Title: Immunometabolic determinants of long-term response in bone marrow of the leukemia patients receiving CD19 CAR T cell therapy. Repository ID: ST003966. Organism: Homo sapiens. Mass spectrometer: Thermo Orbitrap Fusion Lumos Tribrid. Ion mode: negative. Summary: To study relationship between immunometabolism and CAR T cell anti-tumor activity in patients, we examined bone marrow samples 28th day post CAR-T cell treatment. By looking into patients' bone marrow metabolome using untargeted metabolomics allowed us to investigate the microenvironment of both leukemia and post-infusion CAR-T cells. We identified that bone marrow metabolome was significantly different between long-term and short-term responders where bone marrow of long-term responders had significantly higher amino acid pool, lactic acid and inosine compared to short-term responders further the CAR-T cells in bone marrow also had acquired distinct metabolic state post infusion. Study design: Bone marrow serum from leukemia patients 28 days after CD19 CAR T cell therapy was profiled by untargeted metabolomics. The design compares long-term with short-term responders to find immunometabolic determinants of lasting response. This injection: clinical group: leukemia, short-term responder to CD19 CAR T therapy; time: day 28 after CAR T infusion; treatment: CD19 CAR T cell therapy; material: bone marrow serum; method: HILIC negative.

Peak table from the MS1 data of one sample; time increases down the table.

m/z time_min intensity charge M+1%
347.0734 4.08 8.6e4 - -
187.0028 4.09 1.5e5 - -
184.9870 4.09 1.1e5 - -
149.0521 4.10 1.1e5 - -
671.3637 4.10 1.1e5 - -
326.0450 4.11 4.1e5 - -
124.1219 4.11 3.6e5 - -
449.1869 4.11 1.3e5 - -
275.0093 4.11 1.2e5 - -
272.0273 4.11 8.8e4 - -
675.3945 4.11 8.1e4 - -
151.2829 4.12 1.3e5 - -
239.9590 4.12 9.5e4 - -
670.3600 4.13 2.5e5 - -
151.0373 4.14 8.4e5 - -
646.3600 4.14 6.8e5 1 31
290.9440 4.14 3.1e5 - -
303.0685 4.14 3.0e5 - -
154.0334 4.14 8.9e4 - -
329.0742 4.14 7.6e4 - -
236.0038 4.15 3.4e5 - -
113.0487 4.15 2.4e5 - -
672.3752 4.15 1.7e5 1 43
248.9570 4.15 1.2e5 - -
207.0161 4.15 1.1e5 - -
165.0053 4.15 9.0e4 - -
477.2181 4.16 2.7e5 - -
208.9847 4.17 2.2e5 - -
151.2809 4.17 1.7e5 - -
151.0576 4.17 1.1e5 - -
151.0507 4.17 1.1e5 - -
151.0540 4.17 8.3e4 - -
395.0959 4.18 8.1e5 - -
417.0781 4.18 1.0e5 - -
463.1741 4.18 8.4e4 - -
445.2098 4.19 2.3e5 - -
261.0241 4.21 6.9e5 1 14
164.0353 4.21 8.9e4 - -
114.9898 4.21 8.1e4 - -
211.9769 4.21 7.6e4 - -
181.0718 4.22 6.7e5 - -
115.0400 4.22 4.1e5 - -
396.0991 4.23 1.3e5 - -
309.0467 4.24 2.1e5 - -
167.0211 4.24 1.1e5 - -
121.0506 4.25 5.7e5 - -
239.0422 4.25 2.5e5 - -
112.0606 4.26 7.9e4 - -
243.0694 4.27 1.6e5 - -
363.1412 4.27 1.4e5 - -
178.2969 4.27 1.2e5 - -
361.1255 4.28 1.0e6 - -
303.0826 4.28 7.9e5 1 13
112.0562 4.28 3.6e5 1 12
243.0766 4.28 1.5e5 - -
200.0565 4.29 3.1e5 - -
244.0600 4.29 1.2e5 - -
537.2461 4.29 1.0e5 - -
113.0549 4.30 1.4e6 1 7
353.0604 4.30 1.4e5 - -
155.0461 4.30 1.0e5 - -
110.0248 4.31 4.5e5 - -
99.0088 4.31 4.1e5 - -
325.0654 4.31 2.5e5 - -
362.1288 4.31 1.5e5 - -
140.0353 4.31 1.3e5 - -
412.0219 4.31 1.3e5 - -
136.8917 4.31 1.2e5 - -
366.1538 4.31 1.1e5 - -
306.0580 4.32 1.3e6 1 10
122.9757 4.32 9.9e5 - -
357.0553 4.32 5.7e5 1 14
305.0992 4.32 4.2e5 1 14
134.8947 4.32 4.1e5 - -
111.0200 4.32 3.7e5 - -
113.0486 4.32 3.6e5 - -
379.1010 4.32 3.1e5 - -
360.9982 4.32 1.4e5 - -
82.0298 4.32 1.1e5 - -
122.0247 4.32 1.0e5 - -
84.0091 4.32 9.0e4 - -
174.0408 4.32 7.9e4 - -
209.0316 4.32 1.7e5 - -
142.9986 4.32 9.6e4 - -
112.9991 4.32 8.7e4 - -
223.0473 4.34 2.7e5 - -
204.0514 4.34 7.5e4 - -
334.0976 4.35 1.3e5 - -
292.0675 4.35 9.2e4 - -
220.0089 4.36 8.1e4 - -
281.0545 4.37 4.0e5 - -
135.0372 4.37 3.0e5 - -
283.0517 4.37 1.4e5 - -
226.9963 4.37 1.0e5 - -
305.0126 4.37 7.5e4 - -
333.0941 4.38 9.7e5 - -
308.0737 4.38 1.9e5 - -
293.0518 4.38 1.7e5 - -
160.9374 4.38 1.7e5 - -
589.3041 4.38 1.6e5 - -
229.1445 4.38 1.1e5 - -
280.0674 4.38 9.0e4 - -
213.0437 4.38 8.2e4 - -
135.0342 4.39 7.4e5 - -
135.0358 4.39 5.9e5 - -
284.0888 4.39 4.2e5 - -
217.0342 4.39 2.6e5 - -
227.0538 4.39 1.0e5 - -
149.0278 4.40 2.7e5 - -
127.0513 4.40 1.4e5 - -
481.2811 4.40 1.1e5 - -
654.3651 4.41 1.2e5 - -
92.0254 4.42 1.0e6 - -
630.3651 4.42 3.9e5 1 36
165.0415 4.42 1.7e5 - -
305.2157 4.42 1.6e5 - -
291.9887 4.42 1.6e5 - -
199.0071 4.42 1.0e5 - -
135.0444 4.42 9.5e4 - -
144.9673 4.42 8.7e4 - -
171.0079 4.43 9.2e4 - -
254.0154 4.43 7.8e4 - -
213.0171 4.44 3.6e5 - -
658.3963 4.44 1.4e5 - -
303.9907 4.44 1.4e5 - -
612.2621 4.44 1.3e5 - -
136.0282 4.45 4.4e5 - -
194.9059 4.45 4.3e5 - -
656.3802 4.45 1.2e5 - -
181.0367 4.45 9.3e4 - -
213.1132 4.45 7.4e4 - -
234.9565 4.46 1.4e5 - -
245.0292 4.48 6.3e5 - -
313.1749 4.48 7.4e4 - -
158.9468 4.49 7.9e4 - -
240.0362 4.50 1.6e5 - -
257.0779 4.51 2.7e5 - -
230.0492 4.51 1.8e5 - -
215.0142 4.51 1.4e5 - -
221.1547 4.52 9.3e5 - -
118.9268 4.52 2.6e5 - -
313.1195 4.52 1.0e5 - -
205.0701 4.54 3.0e5 - -
135.0451 4.54 8.2e4 - -
143.0350 4.55 2.0e5 - -
243.1602 4.55 1.3e5 - -
295.1819 4.55 9.1e4 - -
265.0565 4.56 8.8e5 - -
314.0648 4.56 9.0e4 - -
116.9335 4.57 1.2e5 - -
251.1289 4.58 1.1e5 - -
194.9059 4.59 3.3e5 - -
294.1792 4.60 7.6e5 - -
111.0452 4.60 9.9e4 - -
283.0799 4.61 4.4e5 - -
158.0612 4.61 1.3e5 - -
89.0268 4.61 7.7e4 - -
403.1741 4.61 7.4e4 - -
255.1966 4.62 7.7e4 - -
87.0128 4.63 1.2e5 - -
290.9688 4.63 1.1e5 - -
195.0448 4.63 7.8e4 - -
256.0939 4.64 1.0e5 - -
179.0714 4.64 8.3e4 - -
171.9864 4.65 1.3e5 - -
253.9737 4.67 7.5e4 - -
169.0118 4.68 4.0e5 - -
87.0119 4.68 2.6e5 - -
128.0353 4.68 8.6e4 - -
198.0101 4.68 8.5e4 - -
212.9805 4.69 8.0e4 - -
87.0104 4.70 8.9e5 - -
584.3475 4.70 1.9e5 - -
89.0130 4.70 1.9e5 - -
222.1581 4.70 1.5e5 - -
585.3527 4.70 1.4e5 - -
197.0068 4.71 9.8e5 - -
237.1088 4.71 1.6e5 - -
284.0832 4.71 8.2e4 - -
132.8678 4.71 8.1e4 - -
255.9681 4.73 1.2e6 - -
88.0121 4.73 8.2e5 - -
225.0437 4.73 9.2e4 - -
103.9567 4.73 9.2e4 - -
609.3609 4.74 1.9e5 - -
232.0286 4.74 1.9e5 - -
147.9465 4.74 1.7e5 - -
227.1289 4.74 9.8e4 - -
253.0930 4.75 1.5e5 - -
263.9498 4.75 1.0e5 - -
201.0265 4.75 8.9e4 - -
285.2072 4.76 7.4e4 - -
610.3732 4.77 7.7e5 1 31
606.3424 4.77 7.5e5 1 36
209.0455 4.77 5.9e5 1 13
228.1605 4.77 2.2e5 - -
630.3422 4.77 1.6e5 - -
256.9689 4.77 1.5e5 - -
250.1449 4.77 1.3e5 - -
275.0231 4.77 1.0e5 - -
